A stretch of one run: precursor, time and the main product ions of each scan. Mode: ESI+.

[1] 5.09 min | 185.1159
#m/z  int
95.089  10
121.098  13
139.114  13
185.113  100

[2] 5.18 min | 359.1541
#m/z  int
94.915  14
105.031  9
109.031  11
123.047  9
123.088  8
131.111  9
149.071  12
155.116  8
157.088  8
161.091  11
163.033  13
163.074  100
164.081  16
179.069  25
202.049  9
215.135  11
219.185  11
225.150  11
294.205  12
321.208  8
323.128  10
339.173  11
339.242  10
345.266  9
357.161  9
357.205  14
357.233  41
359.151  9

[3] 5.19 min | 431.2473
#m/z  int
85.027  29
88.108  25
99.077  24
109.098  28
119.085  71
120.085  35
145.063  23
157.069  24
164.071  27
165.103  32
171.122  21
201.163  30
213.143  21
227.124  22
233.080  31
241.145  29
288.135  22
302.087  21
339.119  32
349.667  25
384.084  27
391.157  22
411.265  21
415.151  46
415.185  52
415.214  100
429.183  44
429.385  30

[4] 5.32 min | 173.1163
#m/z  int
109.097  35
110.108  23
117.037  18
155.107  47
173.114  100

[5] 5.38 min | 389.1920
#m/z  int
75.063  46
99.070  31
105.067  29
117.067  30
133.107  65
143.090  35
147.113  28
151.115  38
161.082  43
173.117  33
175.102  28
187.103  54
201.145  31
224.147  36
229.138  29
243.116  88
261.034  34
284.179  29
314.128  38
331.707  28
338.271  37
353.245  38
353.271  31
369.166  29
369.232  100
370.203  28
370.223  28
371.217  46

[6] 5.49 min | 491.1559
#m/z  int
105.034  54
149.059  52
160.987  26
197.016  9
215.023  8
267.054  26
271.111  7
273.074  8
285.070  14
293.201  8
325.071  7
334.098  100
335.072  10
335.109  21
335.179  14
337.049  7
337.079  7
337.106  10
345.065  8
367.179  8
371.084  43
389.092  20
390.079  9
475.107  59
476.110  20
488.320  15
489.276  12
489.322  11

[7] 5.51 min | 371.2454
#m/z  int
95.049  2
95.088  2
97.101  5
125.096  3
127.112  7
149.066  2
165.088  2
189.113  10
190.096  2
201.155  2
208.099  2
213.101  2
227.126  10
228.085  2
228.137  2
229.146  3
237.076  2
245.073  3
275.211  2
293.212  3
301.097  2
305.215  3
305.251  2
317.203  3
351.207  3
352.270  3
369.195  3
371.243  100

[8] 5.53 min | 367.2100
#m/z  int
99.078  7
135.086  5
179.102  7
193.120  10
195.074  12
195.099  41
196.101  11
207.042  7
207.099  74
208.103  6
215.140  5
221.114  42
237.111  8
241.106  6
243.098  5
250.145  5
251.180  6
255.112  5
267.050  5
291.204  12
305.177  5
349.248  7
365.063  6
365.094  15
365.135  100
365.197  11
365.221  11
367.208  29

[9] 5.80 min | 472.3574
#m/z  int
95.005  11
99.081  14
121.103  13
149.058  14
158.121  11
175.150  13
177.131  11
198.077  17
218.135  12
227.115  17
231.143  11
233.074  18
234.060  14
236.147  100
237.155  27
250.242  15
261.076  17
261.109  56
268.192  11
303.186  12
311.201  11
314.226  11
327.068  13
412.247  13
452.336  15
454.375  12
455.288  20
470.270  15

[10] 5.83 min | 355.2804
#m/z  int
97.064  22
98.107  20
121.103  34
125.042  20
125.099  22
135.106  25
139.107  27
141.126  20
161.133  26
163.075  20
174.040  20
175.152  45
179.181  29
181.094  20
181.171  21
193.165  20
208.140  20
245.230  87
246.222  30
261.081  21
263.241  100
265.249  45
291.174  21
337.274  60
338.212  30
353.240  65
353.264  45
355.277  90

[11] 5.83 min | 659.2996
#m/z  int
337.107  17
345.182  100
346.184  21
347.160  4
347.188  4
365.135  5

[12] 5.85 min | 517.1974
#m/z  int
81.066  10
96.089  10
113.064  13
119.038  10
149.059  59
149.922  10
155.046  10
165.117  11
183.120  12
193.090  38
201.088  10
201.110  14
209.048  11
221.045  13
233.078  100
239.157  11
273.196  10
281.078  10
307.118  29
308.123  19
327.292  11
351.149  18
363.675  16
427.301  12
506.705  11
514.345  10
515.282  23
515.324  20

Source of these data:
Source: Homo sapiens
Instrument: maXis
Method: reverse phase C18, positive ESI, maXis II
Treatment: decomposition of donor body outdoors
Clinical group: deceased
Extract: 80% methanol
Material: skin swab
Project: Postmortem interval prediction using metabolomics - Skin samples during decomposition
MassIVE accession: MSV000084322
